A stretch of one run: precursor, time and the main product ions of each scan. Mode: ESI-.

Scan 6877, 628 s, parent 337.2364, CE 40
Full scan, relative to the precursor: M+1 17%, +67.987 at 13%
59.0128 [27], 96.9594 [15], 255.2326 [100], 260.8400 [6], 301.7811 [10], 337.2392 [14]

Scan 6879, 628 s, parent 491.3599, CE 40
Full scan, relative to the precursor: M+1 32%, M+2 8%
180.9636 [49], 281.7577 [49], 301.8037 [100], 307.1637 [45], 445.2664 [48]

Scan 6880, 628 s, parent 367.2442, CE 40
61.9874 [62], 175.8442 [51], 202.9879 [61], 301.7931 [100]

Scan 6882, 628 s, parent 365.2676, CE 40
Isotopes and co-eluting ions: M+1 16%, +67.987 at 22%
59.0128 [20], 283.2641 [100], 283.9302 [7], 297.1534 [9], 301.8052 [7], 365.2679 [20]

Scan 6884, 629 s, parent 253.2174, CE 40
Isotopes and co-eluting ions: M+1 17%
67.0164 [1], 253.2171 [100]

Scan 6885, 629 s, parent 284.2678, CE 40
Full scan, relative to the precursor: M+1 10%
50.0532 [3], 61.9872 [5], 62.8281 [3], 66.1088 [2], 175.6711 [3], 184.3458 [3],
272.4685 [3], 284.2677 [100]

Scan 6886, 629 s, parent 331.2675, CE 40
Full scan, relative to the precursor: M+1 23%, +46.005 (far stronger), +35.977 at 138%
61.9873 [5], 76.9691 [6], 112.9847 [5], 127.0013 [6], 167.0315 [6], 176.9282 [5],
295.2473 [17], 301.7814 [6], 313.2576 [16], 331.2673 [100]

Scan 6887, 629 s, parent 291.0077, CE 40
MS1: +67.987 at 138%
59.0126 [81], 61.9874 [32], 79.9562 [25], 122.8715 [10], 126.9900 [14], 127.0000 [100],
141.0156 [53], 178.9106 [11], 186.0815 [10], 256.0597 [11]

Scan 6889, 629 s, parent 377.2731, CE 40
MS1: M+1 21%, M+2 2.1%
52.2570 [86], 52.3149 [79], 59.0127 [100], 93.2938 [80], 108.6968 [84], 132.6319 [77],
181.2003 [89]

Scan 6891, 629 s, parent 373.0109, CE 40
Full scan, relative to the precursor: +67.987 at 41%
59.0125 [100], 69.9269 [18], 79.0703 [17], 127.0002 [82], 141.0159 [71], 246.0918 [21],
301.7690 [31], 301.8086 [40], 331.2704 [32]

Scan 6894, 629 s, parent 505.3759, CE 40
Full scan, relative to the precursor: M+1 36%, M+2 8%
59.0126 [100], 276.8755 [2], 331.2684 [3], 445.3524 [11]

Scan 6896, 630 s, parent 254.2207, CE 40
77.6418 [7], 78.8297 [6], 186.1128 [11], 244.0247 [7], 254.2205 [100]

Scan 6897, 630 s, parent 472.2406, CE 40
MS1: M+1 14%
56.8902 [15], 61.9870 [100], 194.1689 [13], 296.9149 [13], 301.7866 [21], 430.3383 [16]

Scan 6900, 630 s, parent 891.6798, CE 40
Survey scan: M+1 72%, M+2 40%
86.0334 [19], 95.8575 [17], 256.9146 [16], 301.7900 [95], 624.4767 [20], 633.0554 [17],
699.5628 [100], 741.6064 [88], 831.6555 [80]

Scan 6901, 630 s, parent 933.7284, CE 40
86.0327 [14], 95.8541 [11], 164.1858 [13], 168.1116 [12], 239.8311 [13], 301.7679 [26],
301.8094 [45], 741.6119 [100], 873.7081 [25]

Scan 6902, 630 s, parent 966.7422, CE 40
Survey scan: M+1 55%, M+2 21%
70.1242 [56], 76.1622 [52], 76.6790 [54], 80.5556 [49], 81.4460 [54], 117.5035 [54],
118.2776 [67], 122.4519 [55], 301.7947 [100], 305.5041 [69], 875.4039 [66]

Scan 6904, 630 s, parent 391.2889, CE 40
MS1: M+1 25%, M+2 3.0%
59.0126 [100], 331.2677 [2]

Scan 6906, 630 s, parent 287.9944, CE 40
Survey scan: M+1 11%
59.0126 [100], 61.9873 [6], 208.0768 [5], 222.0412 [5]

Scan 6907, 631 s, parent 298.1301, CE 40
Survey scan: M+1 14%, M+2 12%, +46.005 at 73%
53.9041 [5], 60.9737 [45], 158.1567 [6], 164.0164 [10], 166.0320 [14], 182.0257 [9],
184.0152 [12], 184.0429 [100], 212.2221 [6], 239.0005 [6]

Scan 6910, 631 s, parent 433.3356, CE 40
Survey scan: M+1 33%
56.0015 [7], 59.0125 [100], 61.9872 [9], 128.8755 [6], 272.8936 [8], 283.2648 [12],
301.7979 [36], 307.3522 [7]

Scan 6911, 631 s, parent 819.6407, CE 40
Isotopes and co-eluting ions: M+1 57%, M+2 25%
81.0969 [12], 108.8794 [13], 301.7835 [69], 339.9839 [16], 364.4500 [13], 404.7827 [13],
529.5096 [15], 609.5108 [18], 627.5200 [100], 759.6228 [37]

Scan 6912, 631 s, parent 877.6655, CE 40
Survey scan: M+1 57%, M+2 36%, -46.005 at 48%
206.8573 [46], 257.9479 [52], 646.4099 [45], 653.5060 [44], 699.5643 [100], 741.6030 [80],
814.8790 [49], 831.6588 [100]

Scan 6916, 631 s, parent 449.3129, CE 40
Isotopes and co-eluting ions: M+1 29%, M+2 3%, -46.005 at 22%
54.2007 [78], 56.5330 [72], 57.5806 [82], 62.5666 [70], 74.7284 [78], 218.7367 [80],
264.3136 [80], 288.5088 [87], 301.7780 [100]

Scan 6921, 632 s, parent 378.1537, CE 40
61.9871 [100], 85.8982 [13], 220.1469 [36], 221.1546 [60], 236.1060 [53], 293.1762 [46],
301.7899 [34], 378.1560 [53]

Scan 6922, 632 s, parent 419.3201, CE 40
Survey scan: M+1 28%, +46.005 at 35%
59.0126 [100], 74.0148 [15], 167.9436 [14], 255.2327 [26], 301.7750 [17], 373.7874 [16]

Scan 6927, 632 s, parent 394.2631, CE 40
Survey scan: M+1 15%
53.8951 [19], 59.0128 [56], 61.9870 [100], 112.8892 [18], 301.7891 [28], 309.1739 [40],
312.1711 [36], 326.1895 [30], 379.7310 [20]

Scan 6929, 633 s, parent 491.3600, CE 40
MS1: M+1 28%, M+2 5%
76.1055 [46], 78.0423 [51], 142.1613 [43], 202.7999 [54], 301.7891 [100]

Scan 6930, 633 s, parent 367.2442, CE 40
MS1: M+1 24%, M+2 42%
61.9871 [81], 161.9561 [66], 194.8102 [72], 301.7780 [100]

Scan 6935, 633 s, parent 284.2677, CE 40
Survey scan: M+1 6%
61.9871 [5], 146.1075 [3], 188.7943 [3], 284.2677 [100]

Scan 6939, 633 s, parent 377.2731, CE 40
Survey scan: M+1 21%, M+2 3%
95.8571 [100], 119.9542 [80], 301.7967 [84], 314.0722 [99]

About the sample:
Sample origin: Homo sapiens
Mass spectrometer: Thermo Q Exactive HF hybrid Orbitrap
Study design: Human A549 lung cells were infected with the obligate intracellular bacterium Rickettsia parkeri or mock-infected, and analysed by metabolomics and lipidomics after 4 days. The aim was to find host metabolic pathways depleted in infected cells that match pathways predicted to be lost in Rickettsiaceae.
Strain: A549
Treatment: mock infection (DMEM only)
Material: A549 cells
Time: 4 days
Data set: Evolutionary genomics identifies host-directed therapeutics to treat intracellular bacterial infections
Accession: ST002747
